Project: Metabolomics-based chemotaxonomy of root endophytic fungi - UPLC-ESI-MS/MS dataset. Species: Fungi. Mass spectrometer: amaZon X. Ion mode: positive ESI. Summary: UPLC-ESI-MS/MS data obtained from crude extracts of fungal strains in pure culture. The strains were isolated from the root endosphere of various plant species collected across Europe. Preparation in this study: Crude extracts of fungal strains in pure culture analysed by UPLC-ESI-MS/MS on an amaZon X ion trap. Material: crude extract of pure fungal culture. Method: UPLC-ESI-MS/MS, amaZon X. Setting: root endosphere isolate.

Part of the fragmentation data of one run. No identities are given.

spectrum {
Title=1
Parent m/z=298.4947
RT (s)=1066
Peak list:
170.869, int 17;
180.068, int 32;
190.991, int 21;
195.022, int 27;
196.994, int 20;
237.281, int 70;
241.242, int 43;
250.962, int 23;
252.854, int 54;
256.740, int 17;
262.166, int 27;
279.000, int 59;
280.087, int 100;
281.162, int 29
}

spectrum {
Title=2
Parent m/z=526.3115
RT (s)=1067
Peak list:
283.273, int 12;
324.342, int 5;
327.169, int 74;
328.159, int 9;
386.775, int 7;
440.395, int 5;
454.405, int 7;
456.656, int 5;
504.595, int 5;
505.510, int 4;
507.413, int 7;
508.871, int 8;
509.333, int 100;
510.346, int 19
}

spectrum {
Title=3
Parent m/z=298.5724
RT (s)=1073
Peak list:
113.095, int 18;
152.917, int 15;
180.083, int 85;
184.070, int 17;
186.901, int 21;
240.178, int 18;
243.897, int 18;
250.840, int 24;
270.202, int 18;
279.072, int 22;
279.265, int 30;
280.000, int 100;
280.142, int 34;
280.940, int 29
}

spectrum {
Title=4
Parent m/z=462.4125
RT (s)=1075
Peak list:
150.087, int 4;
151.093, int 8;
153.147, int 11;
167.079, int 8;
177.045, int 5;
181.083, int 100;
182.122, int 40;
183.093, int 4;
191.062, int 6;
401.367, int 4;
429.353, int 28;
430.389, int 7;
443.197, int 4;
444.255, int 5
}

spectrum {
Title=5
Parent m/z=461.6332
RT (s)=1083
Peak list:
151.099, int 9;
153.108, int 17;
177.099, int 6;
181.073, int 100;
182.061, int 22;
191.092, int 9;
321.270, int 3;
380.232, int 4;
401.352, int 5;
415.221, int 7;
429.366, int 29;
430.390, int 10;
443.177, int 11;
445.199, int 4
}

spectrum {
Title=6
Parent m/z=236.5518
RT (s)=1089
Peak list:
118.093, int 51;
139.017, int 22;
151.059, int 21;
157.062, int 37;
159.188, int 100;
175.098, int 65;
176.096, int 35;
185.066, int 29;
189.134, int 46;
191.119, int 94;
192.050, int 30;
203.098, int 63;
207.068, int 25;
217.035, int 34
}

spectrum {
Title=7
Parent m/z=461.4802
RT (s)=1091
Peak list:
151.091, int 11;
153.105, int 12;
177.068, int 10;
181.077, int 100;
182.062, int 13;
191.094, int 6;
380.345, int 6;
415.236, int 12;
429.302, int 24;
429.447, int 5;
430.469, int 4;
442.339, int 10;
443.173, int 14;
445.241, int 9
}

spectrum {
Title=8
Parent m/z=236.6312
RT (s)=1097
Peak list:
118.035, int 100;
144.077, int 10;
147.127, int 23;
157.077, int 15;
159.130, int 75;
175.175, int 18;
176.184, int 13;
176.943, int 10;
189.091, int 27;
191.092, int 51;
193.031, int 13;
203.081, int 34;
207.160, int 15;
217.044, int 25
}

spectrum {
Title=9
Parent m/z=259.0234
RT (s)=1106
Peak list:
147.065, int 24;
168.991, int 20;
173.950, int 68;
183.928, int 22;
187.097, int 24;
199.932, int 20;
213.057, int 50;
216.912, int 26;
230.922, int 20;
235.795, int 100;
239.094, int 47;
241.052, int 18;
241.777, int 27;
243.779, int 22
}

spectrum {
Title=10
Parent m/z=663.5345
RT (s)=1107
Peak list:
495.238, int 21;
496.229, int 11;
543.331, int 55;
544.336, int 20;
549.272, int 13;
551.285, int 75;
551.668, int 8;
552.302, int 26;
564.672, int 8;
607.328, int 100;
608.305, int 30;
615.520, int 6;
617.577, int 8;
644.892, int 6
}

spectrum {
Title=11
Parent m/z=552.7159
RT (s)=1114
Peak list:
361.878, int 100;
362.903, int 17;
471.694, int 13;
474.447, int 12;
490.393, int 12;
491.417, int 31;
492.442, int 16;
493.534, int 10;
493.962, int 13;
495.065, int 10;
496.962, int 11;
523.072, int 13;
523.615, int 18;
524.147, int 14
}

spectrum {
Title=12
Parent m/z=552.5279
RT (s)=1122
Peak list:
359.861, int 11;
361.890, int 100;
362.877, int 12;
473.249, int 12;
489.293, int 10;
491.129, int 22;
491.432, int 11;
492.002, int 15;
492.434, int 19;
493.043, int 17;
496.170, int 10;
522.732, int 10;
523.233, int 19;
523.558, int 24
}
